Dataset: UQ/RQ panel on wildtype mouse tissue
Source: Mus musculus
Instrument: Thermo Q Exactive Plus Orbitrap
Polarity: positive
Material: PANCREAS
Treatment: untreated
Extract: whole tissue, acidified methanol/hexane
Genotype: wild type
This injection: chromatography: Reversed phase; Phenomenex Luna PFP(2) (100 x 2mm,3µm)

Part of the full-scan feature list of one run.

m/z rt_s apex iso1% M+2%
719.542 60 4.7e5 - -
811.600 63 6.5e4 - -
720.548 64 1.6e5 - -
834.618 65 6.2e4 - -
834.594 68 4.8e4 - -
834.595 71 4.5e4 - -
790.540 75 5.5e5 - -
811.601 76 6.6e4 - -
834.618 80 6.0e4 - -
811.600 83 7.5e4 - -
834.617 84 5.3e4 - -
811.602 86 6.9e4 - -
834.618 86 5.7e4 - -
811.607 89 6.5e4 - -
811.594 90 6.4e4 - -
811.602 90 6.5e4 - -
834.595 93 5.1e4 - -
811.608 93 6.1e4 - -
834.596 97 4.9e4 - -
811.649 100 5.2e4 - -
860.512 101 4.9e4 - -
826.553 101 7.2e4 - -
811.609 105 5.5e4 - -
842.517 106 7.9e4 - -
828.509 106 6.5e4 52 -
748.537 106 5.0e4 - -
852.508 106 5.7e4 - -
811.613 108 6.5e4 - -
777.561 108 2.5e5 - -
811.598 110 6.6e4 - -
811.613 110 6.3e4 - -
776.558 111 4.7e5 - -
811.597 112 6.7e4 - -
748.537 112 4.8e4 - -
748.517 112 5.2e4 - -
811.613 114 6.7e4 - -
811.596 115 8.1e4 - -
604.537 116 1.2e5 - -
748.516 117 4.8e4 - -
794.567 118 2.8e5 53 -
811.612 119 7.5e4 - -
748.538 120 4.9e4 - -
811.596 121 8.0e4 - -
748.516 121 5.2e4 - -
603.533 122 2.7e5 - -
746.564 122 4.6e5 - -
744.554 122 2.9e6 - -
811.612 123 7.7e4 - -
748.537 123 4.6e4 - -
745.558 123 1.3e6 - -
811.597 123 7.9e4 - -
748.538 133 4.6e4 - -
748.538 141 4.6e4 - -
802.531 157 5.7e4 - -
774.531 158 7.0e4 - -
700.575 227 6.0e4 50 -
605.548 232 1.3e5 43 13
802.516 234 5.1e4 55 -
902.572 234 4.7e4 - -
839.534 234 4.6e4 - -
780.554 236 1.1e6 49 -
804.551 236 2.5e5 50 -
757.557 236 1.8e5 - -
833.585 236 1.3e5 - -
828.548 236 1.2e5 58 61
856.572 236 5.9e4 - -
876.555 236 4.9e4 49 -
836.542 237 9.0e5 55 19
626.521 237 4.8e4 - -
840.570 237 1.5e5 51 -
747.575 237 1.4e5 - -
762.499 239 2.4e5 53 -
767.567 239 1.3e5 - -
731.591 239 8.1e4 - -
676.526 239 5.2e4 - -
784.584 239 4.5e6 47 15
788.621 239 2.6e6 52 -
806.568 239 1.8e6 52 -
760.581 239 1.7e6 39 -
752.559 239 1.5e6 49 20
770.569 239 1.2e6 45 -
728.559 239 8.5e5 47 23
702.544 239 8.3e5 45 23
734.570 239 7.5e5 46 14
762.599 239 7.4e5 40 -
772.583 239 4.4e5 38 14
756.555 239 4.0e5 - -
778.574 239 3.9e5 44 -
742.559 239 1.3e5 54 -
842.677 239 1.2e5 - -
822.609 239 7.3e4 44 30
798.605 239 5.8e4 - -
810.600 240 2.4e6 49 11
834.600 240 8.7e5 54 -
808.582 240 8.4e5 42 -
832.582 240 2.7e5 - -
688.501 240 5.0e4 - -
796.585 240 2.4e5 52 -
816.653 241 3.2e5 54 -
732.553 241 1.7e5 46 -
814.656 241 1.2e5 - -
764.543 241 1.2e5 50 -
813.533 241 9.5e4 - -
706.536 241 9.0e4 52 -
755.572 241 9.0e4 - -
843.677 241 5.9e4 - -
782.569 242 4.1e6 48 -
928.775 242 9.3e4 57 17
738.507 243 5.8e5 44 21
747.527 244 1.2e5 - -
748.512 244 8.3e4 52 -
688.521 244 6.0e4 - -
716.536 244 7.9e4 - -
714.508 245 1.4e5 54 -
722.505 245 7.8e4 50 -
634.451 245 7.5e4 - -
628.195 245 6.3e5 60 44
644.500 245 6.2e4 40 -
812.508 246 1.1e5 - -
600.472 246 5.1e4 - -
635.465 247 6.1e4 - -
658.508 247 5.1e4 - -
664.457 247 1.3e5 - -
716.547 247 6.7e4 - -
614.483 247 5.6e4 - -
672.524 248 8.2e4 47 -
678.479 248 7.6e4 - -
610.623 248 6.5e4 41 -
700.550 248 5.0e4 - -
628.500 248 9.0e4 - -
686.540 249 6.2e4 42 -
648.983 251 4.6e4 - -
706.521 252 7.9e4 69 -
708.494 252 9.7e4 - -
856.520 252 7.9e4 62 -
934.564 252 7.9e4 67 25
677.502 252 7.7e4 68 -
642.512 252 7.2e4 - -
633.491 252 6.0e4 - -
612.506 253 5.9e4 43 -
648.482 253 7.5e4 - -
765.065 253 5.3e4 24 -
693.542 253 4.6e4 - -
702.215 254 5.9e5 66 52
603.454 254 1.0e5 - -
603.966 254 8.0e4 - -
619.457 254 6.0e4 62 -
736.045 254 5.7e4 90 -
620.438 255 1.0e5 - -
674.518 255 5.2e4 - -
632.987 255 1.1e5 - -
822.605 256 4.7e4 - -
690.527 257 1.9e5 77 -
962.632 257 1.1e5 69 26
656.514 257 4.9e4 - -
661.507 258 1.9e5 66 -
719.549 258 1.9e5 81 -
632.485 258 1.5e5 - -
749.071 258 1.4e5 57 -
756.645 259 8.4e4 - -
738.636 259 4.5e4 52 -
748.567 260 1.7e5 - -
665.460 260 4.6e4 25 -
685.392 261 2.1e5 37 -
777.589 261 1.4e5 84 -
861.473 261 4.9e4 - -
776.234 261 4.0e5 73 63
679.450 261 1.7e5 - -
806.602 261 1.2e5 80 -
696.473 261 7.6e4 - -
724.501 261 6.4e4 - -
774.447 261 5.4e4 - -
752.521 261 5.2e4 - -
835.631 263 8.4e4 87 -
864.648 263 5.4e4 80 -
893.692 264 4.6e4 - -
630.620 268 4.9e4 28 -
794.693 269 4.6e4 - -
665.461 269 4.5e4 - -
850.253 270 3.1e5 79 70
806.673 270 8.0e4 - -
757.612 270 5.9e4 - -
860.607 270 5.0e4 - -
888.636 271 2.1e5 59 21
712.469 271 1.5e5 - -
672.541 271 8.1e4 - -
833.682 271 7.9e4 - -
695.446 271 6.3e4 - -
803.599 271 5.8e4 - -
807.666 271 5.2e4 - -
798.657 271 4.9e4 - -
799.653 271 4.8e4 - -
684.557 271 5.8e5 52 57
658.542 271 5.6e5 - -
634.544 271 3.6e5 48 -
667.529 271 3.4e5 - -
641.515 271 3.2e5 - -
830.635 271 2.8e5 57 -
691.514 271 2.5e5 49 -
835.589 271 2.4e5 - -
